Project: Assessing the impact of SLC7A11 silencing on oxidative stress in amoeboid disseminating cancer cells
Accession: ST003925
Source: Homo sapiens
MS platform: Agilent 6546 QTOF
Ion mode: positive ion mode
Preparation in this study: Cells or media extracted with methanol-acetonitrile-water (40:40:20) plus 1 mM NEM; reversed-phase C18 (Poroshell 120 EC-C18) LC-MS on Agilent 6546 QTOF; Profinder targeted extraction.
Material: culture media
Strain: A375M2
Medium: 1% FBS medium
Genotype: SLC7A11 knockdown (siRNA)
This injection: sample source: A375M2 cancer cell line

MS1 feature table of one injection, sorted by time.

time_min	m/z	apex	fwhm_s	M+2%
15.19	583.247	9.6e3	6	-
15.21	339.173	6.0e3	4	-
15.23	451.224	8.7e3	7	-
15.26	353.384	6.3e3	10	-
15.29	649.622	6.2e3	61	-
15.33	250.174	1.6e4	12	-
15.33	397.178	1.3e4	13	-
15.34	773.264	1.3e4	6	-
15.34	466.235	1.2e4	6	-
15.36	441.204	1.2e4	6	-
15.41	261.221	1.9e4	6	-
15.43	471.213	7.2e3	26	-
15.43	327.127	5.9e3	6	-
15.43	332.326	5.9e3	10	-
15.44	458.343	7.7e3	5	-
15.44	436.152	7.6e3	10	-
15.46	301.071	1.2e4	7	-
15.48	638.150	1.9e4	9	-
15.48	320.200	1.0e4	6	-
15.48	615.175	6.1e3	11	-
15.49	684.155	4.3e4	9	13
15.49	435.149	2.8e4	10	-
15.49	1253.307	6.6e3	7	-
15.49	700.120	6.4e3	9	-
15.49	1231.326	5.9e3	10	-
15.51	614.173	1.5e4	11	-
15.51	426.157	7.8e3	6	-
15.53	327.562	6.7e3	8	-
15.61	214.250	2.4e4	8	-
15.61	1178.604	6.1e3	12	-
15.63	1162.618	1.2e4	11	36
15.63	1273.450	8.5e3	5	-
15.63	626.238	6.9e3	6	-
15.63	1178.617	6.7e3	11	-
15.66	274.095	7.1e3	6	-
15.68	472.297	3.3e4	7	-
15.68	453.071	3.0e4	6	-
15.68	414.295	1.5e4	7	-
15.68	432.305	1.3e4	7	-
15.68	367.132	7.8e3	7	-
15.69	494.279	6.7e3	6	-
15.73	523.173	9.9e3	6	-
15.73	628.336	7.3e3	6	-
15.73	475.318	6.9e3	79	-
15.74	381.184	2.1e4	8	-
15.78	228.266	1.2e4	6	-
15.79	387.317	7.1e3	6	-
15.81	228.240	1.1e4	6	-
15.81	207.030	7.0e3	6	-
15.81	387.137	6.9e3	7	-
15.86	435.230	9.0e3	7	-
15.88	627.644	6.6e3	75	-
15.89	611.238	2.2e4	8	-
15.91	773.265	1.1e4	6	-
15.91	236.897	9.9e3	153	-
15.91	409.174	6.2e3	9	-
15.94	467.154	2.8e4	6	-
15.96	649.626	7.7e3	128	-
15.98	158.152	3.2e4	6	-
15.98	272.255	2.6e4	7	-
15.98	294.237	1.9e4	7	-
15.98	563.370	1.2e4	14	-
15.99	102.090	8.4e3	7	-
15.99	389.179	6.4e3	6	-
16.01	402.317	7.7e3	5	-
16.03	363.294	6.1e3	7	-
16.04	273.106	2.5e4	7	-
16.04	555.380	7.7e3	30	-
16.04	472.297	6.8e3	7	-
16.04	296.180	6.2e3	8	-
16.06	1162.619	6.2e3	15	-
16.08	247.127	2.6e4	7	-
16.08	326.374	1.7e4	10	-
16.08	341.385	1.0e4	26	-
16.09	555.393	7.8e3	9	-
16.11	277.249	2.2e4	22	-
16.16	664.194	1.5e4	14	20
16.16	789.239	1.1e4	7	-
16.16	775.270	6.0e3	7	-
16.21	538.246	8.7e3	7	-
16.24	455.220	1.3e4	8	-
16.26	271.185	1.2e4	10	-
16.26	486.160	6.5e3	6	-
16.28	342.369	8.3e3	6	-
16.31	353.226	1.2e4	10	-
16.33	302.302	6.1e3	5	-
16.34	340.354	9.6e3	5	-
16.36	265.102	1.9e4	6	-
16.36	329.312	1.3e4	6	-
16.36	268.260	9.1e3	6	-
16.36	351.294	6.9e3	7	-
16.39	339.151	2.0e4	7	-
16.39	277.177	1.6e4	7	-
16.39	262.140	9.5e3	7	-
16.41	309.127	3.5e4	6	-
16.41	555.387	8.9e3	11	-
16.41	555.394	7.2e3	9	-
16.44	253.261	3.8e4	7	-
16.49	337.122	2.4e4	14	-
16.51	409.142	6.1e3	13	-
16.56	309.127	2.7e4	7	-
16.58	419.236	1.2e4	7	-
16.58	435.209	9.0e3	7	-
16.59	489.295	6.4e3	11	-
16.61	342.369	1.2e4	6	-
16.61	489.300	9.0e3	9	-
16.63	340.354	1.5e4	6	-
16.66	769.296	2.6e4	9	-
16.68	447.121	8.1e3	6	-
16.69	785.270	6.6e3	9	-
16.71	372.117	8.6e3	6	-
16.73	299.179	8.5e3	6	-
16.76	519.251	1.7e4	6	-
16.76	340.354	1.4e4	6	-
16.78	546.347	8.5e3	41	-
16.78	619.193	7.7e3	8	-
16.79	1053.807	6.2e3	13	-
16.81	104.106	8.6e3	78	-
16.83	355.145	3.7e4	7	-
16.83	417.140	2.5e4	6	-
16.83	419.155	1.7e4	7	-
16.84	311.182	3.4e4	7	11
16.84	255.120	2.6e4	7	-
16.84	237.109	2.2e4	8	-
16.84	209.115	1.9e4	7	-
16.84	349.134	8.8e3	8	-
16.84	293.067	7.1e3	8	-
16.86	349.129	9.9e3	7	-
16.86	419.169	9.0e3	11	-
16.86	524.366	7.9e3	47	-
16.86	569.377	6.4e3	12	-
16.88	555.388	1.2e4	14	-
16.88	555.367	1.2e4	8	-
16.88	917.594	6.5e3	11	-
16.89	342.370	1.5e4	6	-
16.89	403.195	1.5e4	9	-
16.89	515.277	1.2e4	21	-
16.94	369.184	2.5e4	6	-
16.96	374.323	4.3e4	5	-
16.96	340.353	1.9e4	6	-
16.96	255.229	7.0e3	6	-
16.99	277.175	9.3e3	8	-
16.99	587.298	6.5e3	17	-
17.01	365.310	2.3e4	6	-
17.01	879.710	7.6e3	6	-
17.01	554.593	7.6e3	152	-
17.03	451.160	3.2e4	5	8
17.03	393.305	2.2e4	7	-
17.03	449.144	1.3e4	6	-
17.03	268.261	8.6e3	8	-
17.03	456.195	6.2e3	11	-
17.04	371.323	1.6e4	6	-
17.08	242.282	2.7e4	8	-
17.13	258.276	3.7e4	6	-
17.14	373.159	1.3e4	6	-
17.16	319.055	1.6e4	10	19
17.16	1069.785	7.2e3	50	-
17.19	412.317	3.7e4	6	-
17.21	507.194	1.1e4	8	-
17.23	476.354	9.8e3	5	-
17.23	256.297	9.5e3	7	-
17.24	474.255	4.5e4	7	5
17.24	342.370	2.5e4	6	-
17.24	415.207	6.9e3	6	-
17.26	951.590	2.9e4	6	26
17.26	967.583	1.1e4	7	-
17.26	827.460	6.4e3	5	-
17.26	867.362	6.2e3	4	-
17.28	400.338	1.6e4	6	-
17.28	256.261	7.2e3	39	-
17.29	475.320	9.1e3	66	-
17.31	391.327	1.5e4	6	-
17.31	392.328	6.3e3	4	-
17.33	617.243	2.3e4	9	11
17.33	555.390	1.4e4	24	-
17.33	905.723	6.2e3	6	-
17.36	340.354	2.3e4	6	-
17.36	329.133	1.1e4	6	-
17.41	395.164	2.1e4	13	-
17.43	393.148	7.5e3	7	-
17.44	339.117	2.2e4	7	9
17.44	476.354	1.5e4	6	-
17.44	339.151	9.9e3	7	-
17.44	1083.772	6.4e3	83	-
17.44	181.120	6.3e3	7	-
17.46	241.141	1.0e4	7	-
17.46	135.079	8.3e3	5	-
17.46	107.084	8.0e3	7	-
17.46	469.143	6.8e3	6	-
17.46	269.137	6.0e3	10	-
17.48	453.169	1.8e4	7	-
17.48	209.115	6.3e3	8	-
17.51	417.140	1.6e4	6	-
17.53	321.128	2.8e4	6	-
17.53	409.179	1.7e4	11	-
17.53	335.216	9.3e3	18	-
17.54	305.281	1.1e4	53	-
17.54	493.242	7.2e3	6	-
17.56	963.497	7.1e3	6	-
17.59	919.470	2.4e4	6	22
17.59	471.230	7.3e3	7	-
17.61	307.074	8.2e3	7	-
17.64	771.514	2.7e4	8	16
17.64	235.130	1.0e4	11	-
17.64	273.087	5.9e3	11	-
17.66	399.145	3.8e4	6	-
17.66	411.195	2.7e4	18	-
17.66	426.354	1.5e4	6	-
17.66	913.547	1.1e4	6	24
17.66	318.312	9.4e3	6	-
17.66	647.386	6.3e3	11	-
17.71	943.652	7.2e3	21	-
17.73	451.190	9.3e3	7	-
17.73	307.222	7.0e3	8	-
17.76	423.195	8.9e3	7	-
17.76	249.107	7.2e3	7	-
17.78	539.205	2.3e4	7	10
17.78	310.232	1.6e4	7	-
17.78	315.154	1.3e4	7	-
17.78	342.370	9.5e3	5	-
17.78	555.177	6.0e3	7	-
17.79	824.634	8.0e3	7	28
17.81	682.350	8.3e3	5	-
17.83	407.164	1.2e4	7	-
17.91	1054.818	5.9e3	7	-
17.93	337.232	1.1e4	10	-
17.94	943.677	6.4e3	9	-
17.96	507.216	5.9e3	14	-
17.98	555.389	1.5e4	20	-
17.99	963.496	1.8e4	6	22
17.99	300.287	1.2e4	8	-
17.99	493.244	1.2e4	6	-
17.99	118.085	8.4e3	50	-
17.99	944.656	7.0e3	26	-
17.99	457.150	6.1e3	6	-
18.01	425.284	9.9e3	13	-
18.04	525.226	2.5e4	14	-
18.04	381.258	1.8e4	9	-
18.04	539.242	1.3e4	7	14
18.04	471.230	1.3e4	6	-
18.04	935.445	5.9e3	7	-
18.08	520.247	1.1e4	6	-
18.08	268.297	8.3e3	6	-
18.09	478.318	1.2e4	4	-
18.09	367.149	6.4e3	82	-
18.11	451.169	1.2e4	6	16
18.13	580.338	6.3e3	5	-
18.14	495.216	2.7e4	6	9
18.18	601.249	2.2e4	6	-
18.18	303.154	9.8e3	11	-
18.23	337.102	2.8e4	6	-
18.23	167.069	2.3e4	8	-
18.23	853.511	1.6e4	7	22
18.23	121.027	1.0e4	8	-
18.23	523.209	7.0e3	8	-
18.24	415.269	1.4e4	79	-
18.24	147.079	9.6e3	7	-
18.24	384.092	8.5e3	7	-
18.24	729.384	6.7e3	6	-
18.26	323.157	2.2e4	7	-
18.26	839.281	1.2e4	8	33
18.26	337.160	7.6e3	15	-
18.26	251.235	6.1e3	41	-
18.28	339.175	1.3e4	18	-
18.29	429.237	3.2e4	62	14
18.29	599.234	7.5e3	7	-
18.29	445.252	6.0e3	8	-
18.31	803.537	3.3e4	57	-
18.31	282.277	1.3e4	26	-
18.33	407.164	1.2e4	6	-
18.33	221.115	7.5e3	8	-
18.33	481.254	6.7e3	31	-
18.33	277.177	6.0e3	10	-
18.34	372.362	1.4e4	51	-
18.34	944.658	7.8e3	50	-
18.36	312.360	3.6e4	6	-
18.38	365.191	6.8e3	10	-
18.38	556.377	6.5e3	16	-
18.38	389.168	6.3e3	7	-
18.39	309.276	2.6e4	5	-
18.39	400.339	6.1e3	6	-
18.41	423.196	2.3e4	11	-
18.43	372.345	2.4e4	5	-
18.44	555.390	1.8e4	20	-
18.46	804.540	2.0e4	53	11
18.48	397.159	7.0e3	6	-
18.53	186.220	2.4e4	5	-
18.53	609.331	2.0e4	7	15
18.53	184.204	6.6e3	5	-
18.59	353.133	1.2e4	6	-
18.61	930.669	8.6e3	70	-
18.61	572.448	6.2e3	5	-
18.61	599.235	6.1e3	5	-
18.63	556.367	8.6e3	98	-
18.64	556.388	6.1e3	65	-
18.66	929.669	2.8e4	64	-
18.66	209.152	1.3e4	6	-
18.66	943.655	1.1e4	72	-
18.66	226.949	7.9e3	150	-
18.68	416.370	2.6e4	6	-
18.68	320.328	6.0e3	5	-
18.73	549.234	3.6e4	6	11
18.74	343.243	7.8e3	5	-
18.76	299.217	6.6e3	7	-
18.78	317.204	5.8e3	6	-
18.79	381.144	6.1e3	5	-
18.81	442.386	7.8e3	6	-
18.83	324.360	4.6e4	9	-
18.83	365.112	3.0e4	6	-
18.83	879.514	7.3e3	7	33
18.84	149.022	2.5e4	57	-
18.84	323.120	2.3e4	6	-
18.84	301.139	1.1e4	14	-
18.84	391.281	1.1e4	61	-
18.84	930.680	6.3e3	13	-
18.86	103.954	1.1e4	139	-
18.88	413.190	2.0e4	6	-
18.89	119.085	6.6e3	6	-
18.89	547.247	5.9e3	6	-
18.91	885.516	3.3e4	6	22
18.91	147.079	1.7e4	6	-
18.91	519.345	6.7e3	7	-
18.91	481.400	6.2e3	8	-
18.93	347.180	1.3e4	7	-
18.94	569.379	1.1e4	11	-
18.94	369.381	9.4e3	13	-
18.96	498.303	8.6e3	7	-
18.98	475.321	1.7e4	10	-
18.98	457.149	6.6e3	6	-
18.98	251.123	6.0e3	8	-
18.99	333.312	6.4e3	52	-
19.01	311.292	2.7e4	6	-
19.01	426.339	6.4e3	8	-
19.03	431.295	3.9e4	8	9
19.03	556.453	1.6e4	6	-
19.06	382.313	6.3e3	7	-
19.09	343.243	4.3e4	7	-
19.09	299.217	2.8e4	7	-
19.09	556.387	9.4e3	27	-
19.09	354.407	7.5e3	4	-
19.11	571.359	7.3e3	150	-
19.11	116.088	7.1e3	136	-
19.13	439.227	1.1e4	14	-
19.13	560.467	7.1e3	33	-
19.14	312.360	4.0e4	7	-
19.14	400.376	3.8e4	6	4
19.14	351.175	1.2e4	15	-
19.21	289.152	3.2e4	6	-
19.21	465.241	6.7e3	7	-
19.23	319.222	1.7e4	12	-
19.23	497.218	6.6e3	6	-
19.24	641.309	1.7e4	15	14
19.26	451.227	1.5e4	6	-
19.28	444.402	1.0e4	6	-
19.28	431.311	8.3e3	6	-
19.28	345.165	8.2e3	7	-
19.28	569.310	6.4e3	8	-
19.29	241.120	1.4e4	7	-
19.29	213.126	1.3e4	7	-
19.31	273.146	1.1e4	7	-
19.31	305.171	7.4e3	12	-
19.33	351.133	2.5e4	6	-
19.33	243.134	1.3e4	7	-
19.33	865.536	1.0e4	6	36
19.33	563.370	8.6e3	60	-
19.38	199.110	1.0e4	8	-
19.38	143.084	8.2e3	14	-
19.38	227.105	7.1e3	7	-
19.41	388.386	4.0e4	9	-
19.41	541.394	6.4e3	54	-
19.43	415.206	8.9e3	8	-
19.44	584.483	1.2e4	6	-
19.44	445.310	1.0e4	14	-
19.44	564.333	6.8e3	15	-
19.44	419.201	6.4e3	8	-
19.46	235.167	4.5e4	6	-
19.46	293.207	6.1e3	12	-
19.48	189.126	1.2e4	7	-
19.49	493.236	1.3e4	7	-
19.49	249.183	1.3e4	7	-
19.49	401.284	1.1e4	13	-
19.49	270.241	6.2e3	7	-
19.51	567.273	2.3e4	6	-
19.51	352.243	1.9e4	7	-
19.56	465.242	2.6e4	6	-
19.58	471.289	6.5e3	9	-
19.58	792.546	6.4e3	22	-
19.59	203.105	1.9e4	8	-
19.59	235.131	1.7e4	9	-
19.59	179.105	8.5e3	8	-
19.61	161.095	3.4e4	6	-
19.61	340.391	3.1e4	6	-
19.61	294.204	2.5e4	8	-
19.61	315.133	1.9e4	7	-
19.61	277.178	1.7e4	9	-
19.61	813.560	1.0e4	10	29
19.61	435.196	9.4e3	6	-
19.61	575.330	9.4e3	8	-
19.61	845.516	5.9e3	5	-
19.63	607.238	1.8e4	6	-
